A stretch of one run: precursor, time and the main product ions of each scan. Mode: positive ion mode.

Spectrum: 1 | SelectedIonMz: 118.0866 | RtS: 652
#mz  Abundance
94.945  101
100.117  46
101.061  48
118.085  999
$$$$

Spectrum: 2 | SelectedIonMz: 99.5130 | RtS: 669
#mz  Abundance
88.006  131
97.009  591
99.512  999
$$$$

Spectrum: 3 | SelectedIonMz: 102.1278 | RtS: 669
#mz  Abundance
101.072  999
101.508  66
102.109  78
102.127  457
$$$$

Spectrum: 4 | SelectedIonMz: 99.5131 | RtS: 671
#mz  Abundance
87.957  462
88.005  984
97.011  999
$$$$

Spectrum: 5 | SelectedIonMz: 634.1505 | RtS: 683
#mz  Abundance
208.034  37
223.063  73
224.070  44
225.049  52
225.060  63
226.041  31
226.065  40
227.038  44
285.007  39
288.004  31
299.061  102
300.064  50
301.058  57
355.068  39
356.065  48
357.062  82
358.065  107
371.102  68
372.107  95
373.098  144
374.073  47
374.105  93
375.101  52
447.112  78
449.120  32
614.478  31
631.513  40
634.151  999
$$$$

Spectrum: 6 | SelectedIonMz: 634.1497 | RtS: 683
#mz  Abundance
150.040  40
224.063  60
225.063  61
227.040  93
232.258  39
268.001  38
281.048  48
286.011  34
287.005  92
298.086  70
299.061  68
300.066  80
301.060  77
348.261  40
355.077  38
356.068  85
357.072  83
358.073  111
371.099  72
372.104  109
373.101  248
374.101  167
447.110  40
448.118  34
449.117  43
597.419  35
631.455  38
634.148  999
$$$$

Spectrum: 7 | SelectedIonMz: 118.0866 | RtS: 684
#mz  Abundance
74.936  36
118.085  999
$$$$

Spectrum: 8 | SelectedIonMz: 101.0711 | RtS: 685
#mz  Abundance
78.419  63
101.072  999
$$$$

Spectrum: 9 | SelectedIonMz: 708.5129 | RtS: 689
#mz  Abundance
143.000  81
184.074  430
237.998  114
254.217  87
327.071  81
383.138  141
439.199  152
440.204  119
478.346  141
495.268  257
496.272  108
551.334  287
552.343  187
606.639  81
607.390  436
608.384  125
619.832  111
643.524  276
651.012  87
658.648  76
663.450  696
664.456  390
665.455  122
705.487  79
705.604  127
706.492  89
706.831  200
708.511  999
$$$$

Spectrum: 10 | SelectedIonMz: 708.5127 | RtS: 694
#mz  Abundance
120.962  79
145.985  91
184.075  468
185.071  173
313.275  82
327.072  170
383.139  351
439.202  718
440.207  310
478.335  163
495.265  670
496.269  276
498.269  77
511.738  77
551.320  632
552.330  187
607.391  999
608.395  399
609.398  106
643.534  142
644.534  192
663.459  672
664.453  331
705.520  139
705.621  84
706.137  161
706.484  101
708.511  725
$$$$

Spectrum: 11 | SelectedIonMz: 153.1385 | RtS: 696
#mz  Abundance
112.083  85
153.138  999
$$$$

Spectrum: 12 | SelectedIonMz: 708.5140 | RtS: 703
#mz  Abundance
125.001  45
184.072  80
251.043  41
307.112  58
327.081  171
328.083  48
383.140  166
384.138  48
439.203  629
440.212  144
440.249  45
495.264  686
496.272  135
551.260  42
551.327  759
552.333  173
553.339  54
607.390  677
608.391  260
609.396  160
663.455  700
664.448  255
665.459  53
705.470  50
706.154  56
706.474  48
706.547  50
708.511  999
$$$$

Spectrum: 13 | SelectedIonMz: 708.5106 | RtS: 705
#mz  Abundance
87.043  38
184.070  73
185.074  27
327.080  85
328.077  37
366.135  34
383.140  121
384.138  28
439.204  430
440.207  67
495.214  41
495.265  701
496.267  165
497.276  96
551.328  537
552.332  182
553.335  51
607.391  343
608.397  255
609.404  49
643.519  56
663.454  763
664.124  28
664.392  27
664.454  343
665.465  84
705.592  50
708.515  999
$$$$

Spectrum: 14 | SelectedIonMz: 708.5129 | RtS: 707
#mz  Abundance
184.075  17
251.048  39
307.109  22
327.079  92
328.083  17
383.141  80
384.150  19
439.206  242
440.206  56
495.266  234
496.271  119
497.270  17
551.330  271
552.334  133
553.345  15
607.393  330
608.390  112
609.402  24
643.527  59
663.340  16
663.453  566
664.456  294
665.461  50
705.597  15
706.158  27
706.488  36
706.827  28
708.511  999
$$$$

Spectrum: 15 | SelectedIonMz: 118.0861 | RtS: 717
#mz  Abundance
94.945  57
118.086  999
$$$$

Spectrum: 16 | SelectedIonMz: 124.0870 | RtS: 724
#mz  Abundance
115.966  13
124.087  999
$$$$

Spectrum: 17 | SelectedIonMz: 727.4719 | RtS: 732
#mz  Abundance
87.046  182
120.965  41
152.153  50
184.070  78
236.142  47
258.162  44
295.134  40
356.257  47
399.244  50
486.392  50
560.575  47
599.081  52
604.193  43
643.531  43
675.193  40
675.432  55
685.432  535
686.445  118
704.482  80
706.440  47
711.006  59
716.907  49
718.159  41
724.572  65
725.000  377
725.493  207
725.595  41
727.473  999
$$$$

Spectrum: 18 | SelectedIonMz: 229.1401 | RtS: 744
#mz  Abundance
126.967  97
150.967  70
162.988  67
172.973  48
186.982  54
188.981  38
210.983  67
213.100  38
225.925  57
229.141  999
$$$$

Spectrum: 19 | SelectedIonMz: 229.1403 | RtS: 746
#mz  Abundance
119.968  106
129.972  87
133.968  97
149.074  120
165.069  97
165.960  92
184.892  304
189.107  106
189.123  97
229.139  999
$$$$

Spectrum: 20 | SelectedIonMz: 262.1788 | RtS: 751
#mz  Abundance
90.976  70
115.964  56
116.970  65
128.962  93
130.917  93
165.084  79
171.004  158
194.861  70
212.029  163
219.897  116
220.872  181
221.019  204
222.869  158
230.879  98
231.891  93
235.895  79
239.984  149
262.180  999
$$$$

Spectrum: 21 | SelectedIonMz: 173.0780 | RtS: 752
#mz  Abundance
92.907  106
100.104  84
130.062  91
151.937  62
173.080  999
$$$$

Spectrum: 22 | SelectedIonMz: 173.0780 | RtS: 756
#mz  Abundance
131.042  55
133.902  38
133.930  113
169.951  50
173.079  999
$$$$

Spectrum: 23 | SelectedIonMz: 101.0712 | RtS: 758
#mz  Abundance
82.939  37
101.071  999
$$$$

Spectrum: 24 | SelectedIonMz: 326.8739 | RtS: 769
#mz  Abundance
90.976  390
109.071  114
115.965  259
158.965  100
194.869  118
210.887  118
215.891  114
227.794  104
228.894  141
233.897  313
234.903  114
238.829  127
243.858  100
243.897  191
247.883  91
248.243  118
261.892  999
262.884  109
263.887  109
270.098  95
275.850  200
279.903  168
280.906  204
284.909  136
285.183  104
302.915  95
311.090  114
324.941  114
$$$$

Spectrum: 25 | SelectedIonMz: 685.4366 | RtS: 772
#mz  Abundance
199.021  29
200.045  29
285.805  26
288.026  51
306.272  27
309.112  30
313.177  32
348.299  41
372.242  26
405.306  26
414.304  26
425.212  30
445.267  26
572.525  27
589.979  27
592.787  29
607.455  31
615.471  27
620.393  45
640.447  29
640.918  47
666.197  35
674.067  39
674.878  29
681.533  26
683.438  62
683.572  45
685.432  999
$$$$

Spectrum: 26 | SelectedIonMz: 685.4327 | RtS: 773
#mz  Abundance
202.899  45
260.895  37
295.118  34
296.863  35
299.267  39
330.204  31
333.977  47
337.853  33
355.853  34
380.994  33
424.253  38
424.812  34
451.200  38
452.803  34
466.798  35
468.925  37
496.266  57
585.524  38
615.752  45
682.326  31
682.807  34
682.969  45
683.285  31
683.428  45
683.476  41
683.568  54
683.796  34
685.432  999
$$$$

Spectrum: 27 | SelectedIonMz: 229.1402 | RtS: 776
#mz  Abundance
102.088  70
132.033  70
155.028  75
161.106  64
181.000  67
184.888  35
186.979  75
189.108  156
214.103  59
215.138  64
229.140  999
$$$$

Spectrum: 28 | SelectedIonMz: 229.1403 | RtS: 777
#mz  Abundance
119.977  106
128.965  59
145.942  62
148.099  65
159.963  53
162.178  41
183.979  56
184.891  100
186.980  182
188.969  44
190.899  59
229.141  999
$$$$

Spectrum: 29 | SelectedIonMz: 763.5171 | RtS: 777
#mz  Abundance
101.071  999
102.074  57
102.130  104
103.075  30
125.009  25
184.071  190
185.075  27
230.799  22
307.215  21
343.777  22
409.182  21
505.322  38
596.103  20
645.699  21
690.457  22
706.155  24
706.491  34
729.962  24
760.586  57
760.700  23
761.593  39
763.514  71
$$$$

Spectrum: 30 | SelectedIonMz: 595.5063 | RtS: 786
#mz  Abundance
80.947  38
141.084  61
184.888  36
197.224  43
213.165  42
226.934  43
243.289  35
258.895  62
264.237  36
297.253  31
314.243  42
315.283  42
337.132  38
352.803  35
377.307  31
428.794  36
434.747  31
501.456  31
504.927  50
512.484  33
572.360  35
574.126  33
575.536  52
576.458  45
593.126  42
593.528  66
593.644  61
595.506  999
$$$$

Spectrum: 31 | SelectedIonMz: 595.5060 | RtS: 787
#mz  Abundance
81.074  40
165.055  44
185.873  29
217.027  35
232.933  30
267.232  40
267.286  43
282.277  43
284.293  33
286.257  62
297.252  33
314.285  51
328.324  40
332.299  78
340.353  32
343.803  30
346.003  33
425.209  43
428.974  30
446.715  32
507.172  35
508.287  40
547.681  44
576.583  40
580.551  70
593.308  49
593.551  59
595.503  999
$$$$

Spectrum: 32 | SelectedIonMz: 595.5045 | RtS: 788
#mz  Abundance
123.090  19
128.955  28
177.164  19
191.000  25
236.991  32
255.039  37
272.000  19
275.207  24
283.286  24
286.778  34
297.252  26
314.292  27
315.295  39
345.765  29
357.202  26
426.050  22
426.803  20
427.002  32
563.642  24
577.248  21
580.543  46
589.663  21
592.552  23
593.295  44
593.329  35
593.498  29
593.653  32
595.505  999
$$$$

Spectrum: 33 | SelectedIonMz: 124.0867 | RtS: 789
#mz  Abundance
94.092  8
124.087  999
$$$$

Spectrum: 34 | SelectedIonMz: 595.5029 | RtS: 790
#mz  Abundance
89.060  30
166.092  22
173.135  29
179.096  32
184.895  23
242.847  24
283.265  31
293.229  26
298.269  21
298.961  22
299.230  29
300.302  25
311.303  28
315.242  31
328.163  33
332.298  37
338.264  21
429.258  22
473.076  23
527.683  22
564.335  26
580.527  56
583.518  22
592.411  23
592.488  22
593.519  25
593.915  34
595.507  999
$$$$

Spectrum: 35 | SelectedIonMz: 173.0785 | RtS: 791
#mz  Abundance
92.890  73
130.060  113
131.063  164
132.997  109
173.080  999
$$$$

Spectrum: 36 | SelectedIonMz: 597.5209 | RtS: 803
#mz  Abundance
89.061  69
90.976  83
109.099  69
153.003  91
158.960  77
168.993  64
194.992  61
200.948  77
204.983  89
270.848  64
314.085  66
327.209  77
350.169  72
372.916  64
431.158  64
518.715  108
524.209  72
527.400  64
536.858  83
558.540  72
594.409  66
594.483  77
594.536  75
595.266  61
595.380  232
595.425  174
595.500  346
597.522  999
$$$$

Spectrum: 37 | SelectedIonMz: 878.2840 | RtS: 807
#mz  Abundance
186.127  170
273.190  133
340.272  114
359.032  162
400.966  217
433.087  144
447.293  118
496.834  217
525.345  111
542.100  125
543.117  114
543.375  118
637.188  118
641.423  203
756.989  118
772.252  125
784.557  118
817.778  122
822.555  339
822.924  199
823.235  214
845.616  114
867.037  114
871.642  118
874.073  299
874.571  229
875.738  203
878.283  999
$$$$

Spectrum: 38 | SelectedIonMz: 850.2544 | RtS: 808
#mz  Abundance
87.046  198
147.066  150
223.062  417
225.047  388
281.048  235
283.028  150
285.009  526
299.063  797
341.017  146
355.070  999
356.066  283
357.071  336
358.074  174
359.028  639
360.034  501
371.100  861
372.102  263
429.092  202
445.116  340
446.116  170
448.115  174
519.135  230
577.120  251
577.150  170
681.444  158
816.213  243
848.254  154
848.603  186
$$$$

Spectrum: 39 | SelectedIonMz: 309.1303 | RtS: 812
#mz  Abundance
80.952  143
83.087  101
90.974  110
126.965  84
190.898  190
210.084  135
226.949  93
240.899  105
261.885  80
269.999  114
287.002  135
307.255  89
309.129  999
$$$$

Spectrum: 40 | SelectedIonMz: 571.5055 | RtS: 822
#mz  Abundance
82.945  14
89.060  35
90.036  45
135.120  32
158.963  39
163.117  54
180.041  26
190.900  23
242.834  19
253.874  21
267.123  31
286.833  23
438.787  23
439.844  21
445.125  25
447.271  34
476.655  26
477.872  39
511.036  21
523.223  28
528.918  22
567.984  26
568.879  22
568.999  34
569.490  45
571.506  999
$$$$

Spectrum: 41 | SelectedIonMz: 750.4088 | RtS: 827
#mz  Abundance
184.069  23
219.090  23
220.005  28
333.063  47
342.063  25
473.164  28
487.184  44
488.185  26
505.195  24
521.231  23
638.303  25
693.362  123
694.345  48
695.338  43
695.374  56
709.380  999
710.313  37
710.382  492
711.050  23
711.307  29
711.383  447
712.385  147
713.341  34
713.393  37
714.386  42
725.842  39
747.840  26
750.402  49
$$$$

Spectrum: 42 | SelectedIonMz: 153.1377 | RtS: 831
#mz  Abundance
111.054  52
111.093  95
151.075  115
153.136  999
$$$$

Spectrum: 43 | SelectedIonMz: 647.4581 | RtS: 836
#mz  Abundance
135.083  28
147.117  64
162.995  30
176.103  35
185.131  48
190.168  28
218.925  31
235.049  75
246.872  26
291.118  115
292.069  30
292.115  31
300.285  34
341.011  38
347.174  201
352.906  31
385.225  34
386.227  75
414.889  31
423.210  28
441.302  150
442.256  38
449.165  28
475.020  26
583.287  38
609.649  29
645.562  80
647.455  999
$$$$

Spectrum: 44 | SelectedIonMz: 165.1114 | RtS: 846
#mz  Abundance
80.949  84
83.058  84
124.088  225
126.038  64
143.043  68
147.090  84
147.883  120
151.002  48
165.114  999
$$$$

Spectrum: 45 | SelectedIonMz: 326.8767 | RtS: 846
#mz  Abundance
90.977  999
158.964  533
159.967  77
187.983  66
210.886  56
215.892  84
216.922  70
218.894  56
223.866  108
233.900  268
234.897  73
235.903  45
240.874  84
243.831  77
244.884  63
249.265  87
251.882  38
253.845  84
257.891  143
261.899  111
267.111  73
270.975  94
285.075  90
299.061  66
310.135  101
325.101  56
325.208  150
$$$$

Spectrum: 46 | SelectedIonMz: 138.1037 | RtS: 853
#mz  Abundance
97.072  589
116.974  999
119.955  538
$$$$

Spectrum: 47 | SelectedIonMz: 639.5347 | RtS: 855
#mz  Abundance
123.093  38
154.977  55
162.995  40
170.029  66
206.900  38
223.024  43
249.223  34
252.189  49
264.262  60
269.267  45
309.322  40
324.135  41
326.885  34
370.790  47
417.368  38
425.036  41
483.210  43
502.981  34
547.177  47
619.573  53
636.144  38
636.396  51
636.636  41
636.947  47
637.174  60
637.412  56
637.516  188
639.535  999
$$$$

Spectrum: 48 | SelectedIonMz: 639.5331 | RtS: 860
#mz  Abundance
82.945  66
101.072  44
123.079  57
205.120  59
208.884  46
242.285  39
302.168  61
306.820  63
312.013  50
323.104  55
329.155  44
342.814  48
383.014  61
470.917  57
571.885  44
578.558  46
584.944  70
591.096  79
593.604  48
621.315  48
636.429  44
636.940  55
637.194  61
637.432  50
637.517  300
637.672  61
637.928  74
639.531  999
$$$$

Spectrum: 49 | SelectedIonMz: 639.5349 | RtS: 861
#mz  Abundance
117.962  26
140.070  36
161.020  43
200.997  26
230.979  43
232.973  28
275.212  39
286.850  34
297.163  31
297.230  26
302.909  46
330.256  32
372.934  31
439.003  29
502.964  36
508.807  34
572.828  37
573.219  42
632.201  43
633.536  37
636.452  40
636.589  42
636.859  34
636.930  45
637.182  39
637.427  40
637.504  43
639.531  999
$$$$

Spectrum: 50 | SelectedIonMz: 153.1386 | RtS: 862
#mz  Abundance
137.105  75
153.139  999
$$$$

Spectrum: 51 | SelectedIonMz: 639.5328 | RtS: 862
#mz  Abundance
101.072  73
140.065  29
191.035  31
240.967  34
257.039  26
264.269  25
282.273  39
304.032  30
311.283  35
330.260  42
331.253  41
333.273  30
362.924  39
386.967  24
426.805  25
433.992  22
436.104  29
498.915  29
546.925  24
612.793  25
634.971  30
636.417  27
636.464  44
637.152  41
637.359  35
637.490  37
637.526  85
639.535  999
$$$$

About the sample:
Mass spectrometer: maXis
Method: reverse phase C18, ESI positive, maXis Impact HD
Run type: blank
Data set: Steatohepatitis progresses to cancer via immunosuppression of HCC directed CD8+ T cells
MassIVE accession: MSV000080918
